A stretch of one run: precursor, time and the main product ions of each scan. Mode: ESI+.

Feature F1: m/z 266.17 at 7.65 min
-----
148.005,340
150.093,189
166.082,178
176.918,214
178.094,9999
188.988,174
192.083,234
194.067,162
196.090,253
204.169,443
206.015,617
206.982,262
210.124,206
220.163,1153
222.016,871
223.011,182
230.088,367
234.079,768
236.090,261
238.148,363
248.087,7284
249.044,724
-----

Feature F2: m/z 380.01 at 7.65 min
-----
163.104,281
260.098,268
262.022,211
274.970,624
276.032,559
290.015,939
290.908,158
316.034,346
317.220,173
318.032,1094
319.088,163
320.139,337
333.141,197
334.180,1559
335.190,553
336.128,914
344.109,426
348.120,234
352.262,178
361.200,1311
362.024,9999
363.054,311
-----

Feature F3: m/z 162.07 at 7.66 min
-----
116.982,111
118.931,3485
119.928,9999
126.045,142
134.079,276
137.004,104
137.900,415
143.932,328
145.135,113
-----

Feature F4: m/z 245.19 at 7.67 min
-----
85.974,7903
132.063,1570
168.107,374
174.058,281
185.139,400
186.099,579
187.099,554
199.138,3483
200.054,684
201.107,733
202.114,463
203.179,1202
204.151,477
209.058,388
209.796,331
213.123,725
215.247,381
217.225,1323
224.765,331
227.062,9999
228.066,1391
236.118,828
-----

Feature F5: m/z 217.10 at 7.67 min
-----
132.038,210
143.987,9999
155.045,141
156.092,441
157.057,147
170.974,2445
172.996,1867
174.123,194
174.892,279
187.054,255
188.095,559
189.055,444
198.117,101
199.053,2522
200.119,373
-----

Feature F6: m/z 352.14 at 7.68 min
-----
220.104,388
278.243,320
280.135,458
288.174,509
290.126,699
291.156,663
292.197,1059
293.128,381
305.121,379
306.104,2131
307.152,768
308.179,1351
309.200,423
315.229,315
316.115,1535
317.166,406
319.023,330
320.203,601
333.203,2463
334.164,9999
335.074,1444
343.351,382
-----

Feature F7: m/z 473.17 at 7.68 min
-----
385.020,316
409.185,426
411.226,682
412.163,378
413.158,343
414.153,418
419.096,351
426.134,684
427.172,1666
428.100,1195
429.355,1219
430.253,501
436.159,1083
437.065,1738
438.131,554
441.273,388
443.261,354
445.360,554
450.546,410
454.105,4660
455.080,9999
456.104,3108
-----

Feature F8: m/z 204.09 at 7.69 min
-----
125.958,3430
130.023,136
135.134,133
135.975,248
138.028,483
142.078,270
143.148,416
144.082,724
146.144,171
147.058,218
147.920,196
158.011,319
158.992,285
160.102,371
161.159,243
162.130,553
168.019,2732
168.961,400
175.111,202
176.096,1121
186.033,9999
187.148,572
-----

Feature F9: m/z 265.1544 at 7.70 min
-----
150.029,164
177.020,203
179.034,183
179.959,402
181.105,171
182.019,477
190.983,277
195.182,184
200.995,169
203.057,689
205.046,378
206.057,157
207.101,200
219.068,910
221.105,637
229.110,1277
230.195,159
233.129,344
235.173,174
237.207,497
247.114,9999
248.105,844
-----

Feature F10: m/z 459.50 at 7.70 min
-----
357.257,360
370.226,435
371.248,627
397.183,852
398.102,947
399.298,334
406.152,370
413.291,875
414.146,1249
415.213,1608
416.196,1236
423.113,1153
424.100,1586
425.247,417
427.187,510
429.308,345
431.062,531
441.172,9999
442.161,8407
443.154,375
449.510,391
450.378,1005
-----

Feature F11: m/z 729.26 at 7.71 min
-----
272.197,605
330.239,757
408.226,594
455.245,494
621.289,857
625.302,505
636.341,514
639.259,485
657.066,635
675.191,655
683.217,1240
684.233,631
685.208,2306
687.510,603
692.086,671
693.077,1843
694.157,1385
710.327,2336
711.224,9999
712.252,2123
719.985,1372
720.566,1175
-----

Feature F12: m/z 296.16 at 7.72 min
-----
147.022,260
162.047,9999
162.983,444
172.055,276
196.089,447
204.096,316
224.131,224
230.178,238
234.193,449
236.151,1581
249.141,224
250.108,1250
251.149,249
252.053,411
260.137,731
261.146,234
263.209,279
264.177,367
268.086,412
277.171,1496
278.137,8442
279.114,1112
-----

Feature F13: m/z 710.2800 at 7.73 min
-----
283.780,409
446.181,391
511.707,430
647.998,874
648.506,507
650.188,626
650.997,493
656.299,694
656.893,569
663.909,823
665.285,698
666.173,1345
667.344,671
674.130,2634
674.631,513
675.185,593
680.103,496
691.300,907
692.130,9999
693.208,2888
695.629,381
701.191,405
-----

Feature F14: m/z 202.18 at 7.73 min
-----
99.939,1214
142.080,9999
156.173,194
160.154,106
170.119,101
174.128,223
184.055,796
185.087,179
-----

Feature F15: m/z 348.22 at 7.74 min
-----
248.187,377
258.995,358
260.036,369
274.142,370
284.204,473
286.203,1127
287.118,373
288.166,1046
289.102,358
290.203,388
302.126,2159
303.147,767
304.202,2207
305.068,385
312.119,1102
313.097,646
316.174,420
320.019,751
329.348,571
330.180,9999
331.116,3391
338.934,468
-----

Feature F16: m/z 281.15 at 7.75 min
-----
147.054,922
165.002,4213
178.085,363
182.987,2693
193.049,390
195.026,693
219.102,991
220.163,496
221.119,1210
221.955,489
234.098,489
235.246,1433
236.108,627
237.089,2929
239.071,308
245.253,525
249.151,475
251.135,302
253.003,677
262.155,1667
263.128,9999
264.088,1701
-----

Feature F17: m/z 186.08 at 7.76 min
-----
59.898,204
87.962,354
97.908,166
108.134,172
111.902,205
114.045,212
124.076,169
125.936,1861
126.979,546
130.121,302
138.056,579
140.026,1739
140.935,289
141.858,692
143.974,2651
150.939,260
153.878,250
156.038,511
158.015,783
168.104,9999
169.075,383
177.096,239
-----

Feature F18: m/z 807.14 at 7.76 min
-----
366.739,539
484.127,597
526.310,647
582.724,853
585.606,604
597.357,576
716.410,671
727.419,637
734.787,525
744.257,760
756.975,632
761.063,852
762.230,1389
763.094,3222
766.072,650
770.857,1748
772.246,715
779.093,633
784.709,771
788.196,2944
788.945,9999
798.387,519
-----

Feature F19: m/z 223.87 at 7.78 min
-----
102.971,328
110.001,705
116.071,391
147.028,556
148.030,659
149.031,608
150.002,947
162.993,680
164.053,1743
165.038,938
176.970,1260
178.058,1439
178.970,810
180.041,740
180.975,343
182.029,337
192.134,378
195.000,689
196.084,564
205.015,6782
206.099,9999
206.973,927
-----

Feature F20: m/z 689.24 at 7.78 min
-----
300.972,477
479.863,400
520.072,372
574.236,567
626.224,555
629.620,441
635.089,1017
636.009,417
643.205,529
644.258,657
644.865,791
645.387,994
650.864,369
653.175,1604
654.173,563
657.221,514
660.062,410
661.513,405
670.233,3911
671.129,9999
672.191,2134
677.311,446
-----

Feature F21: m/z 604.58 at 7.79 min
-----
346.275,433
439.799,318
506.058,339
540.400,457
542.198,1077
543.285,907
544.300,356
550.851,458
555.018,476
558.104,490
559.111,426
560.369,1780
561.241,872
568.267,1609
569.070,2678
572.226,670
582.649,730
586.068,9999
587.098,7983
587.935,1316
595.114,972
595.907,473
-----

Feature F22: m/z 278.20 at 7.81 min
-----
102.966,189
113.993,106
148.051,131
156.024,776
174.084,9999
216.185,100
218.069,246
232.090,203
234.195,178
236.124,2197
242.135,112
259.086,166
260.147,1669
261.162,252
-----

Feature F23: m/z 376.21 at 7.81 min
-----
270.149,167
286.161,151
287.094,179
304.320,178
312.300,388
313.169,218
314.254,3379
315.183,869
316.226,300
323.041,156
330.233,1050
331.166,435
332.198,785
340.221,680
341.052,491
344.281,170
345.179,152
348.279,444
357.221,698
358.237,9999
359.147,2612
367.369,166
-----

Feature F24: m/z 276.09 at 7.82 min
-----
172.153,432
202.157,347
204.122,472
214.066,347
216.084,840
217.088,366
229.148,365
230.200,1722
231.000,536
232.125,1404
232.995,439
234.100,510
240.155,364
243.138,302
244.087,308
245.156,383
248.015,948
257.044,1670
258.107,9999
259.123,1034
261.038,288
266.786,680
-----

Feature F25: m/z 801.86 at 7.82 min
-----
452.834,578
532.112,811
559.632,557
596.477,539
679.835,488
684.373,958
711.234,756
721.163,1157
721.982,756
737.910,554
747.021,617
747.974,703
757.381,3473
758.295,970
765.023,1374
765.849,1287
770.268,826
771.611,921
772.667,586
777.889,502
783.258,9999
784.140,3559
-----

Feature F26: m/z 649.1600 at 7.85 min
-----
449.198,371
488.410,324
535.149,331
584.123,363
585.438,368
586.178,404
587.423,751
595.542,290
602.943,823
604.109,661
605.174,2907
608.950,299
613.042,1715
614.170,569
618.635,310
619.227,369
627.821,725
630.296,5078
631.147,9999
632.038,836
639.513,852
640.584,1069
-----

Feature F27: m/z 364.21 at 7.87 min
-----
248.149,390
274.182,399
276.217,391
290.194,359
300.125,475
302.153,726
303.143,358
304.151,880
314.176,463
318.149,2658
319.182,1003
320.183,1667
321.268,541
328.143,1059
329.087,551
332.183,1723
334.136,410
335.236,402
336.187,582
345.244,1206
346.123,9999
347.092,2634
-----

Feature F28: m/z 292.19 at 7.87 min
-----
119.140,380
178.093,475
192.061,358
204.150,440
205.961,435
218.115,640
219.171,381
230.255,655
232.099,1003
233.208,403
234.175,442
246.161,1677
247.213,614
248.132,989
249.227,353
250.144,350
256.136,854
260.105,594
264.134,964
273.143,814
274.032,9999
275.128,1587
-----

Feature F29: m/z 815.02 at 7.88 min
-----
580.300,1096
646.275,937
652.646,711
682.193,710
698.167,1341
733.710,1064
742.163,898
752.342,1655
765.193,1448
769.184,1289
770.295,2474
771.202,2622
771.716,760
778.269,1150
779.154,1148
783.526,1959
793.040,1296
795.580,1634
796.204,9652
797.072,9638
805.467,1379
815.025,9999
-----

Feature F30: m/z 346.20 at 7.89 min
-----
229.190,505
234.247,367
248.175,767
260.078,602
272.187,551
274.134,472
284.129,577
286.087,706
287.031,474
288.126,676
300.134,2352
301.073,411
302.128,1931
303.074,659
310.025,1116
310.973,752
314.003,371
316.108,394
318.195,781
327.197,543
328.120,9999
329.028,2929
-----

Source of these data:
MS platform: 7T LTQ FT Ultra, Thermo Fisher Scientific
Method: reverse phase LC, positive ESI, FT-ICR
Run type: pooled QC
Data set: MetaboLights MTBLS281 - GNPS Sponge exhalent seawater contains a unique chemical profile of dissolved organic matter
MassIVE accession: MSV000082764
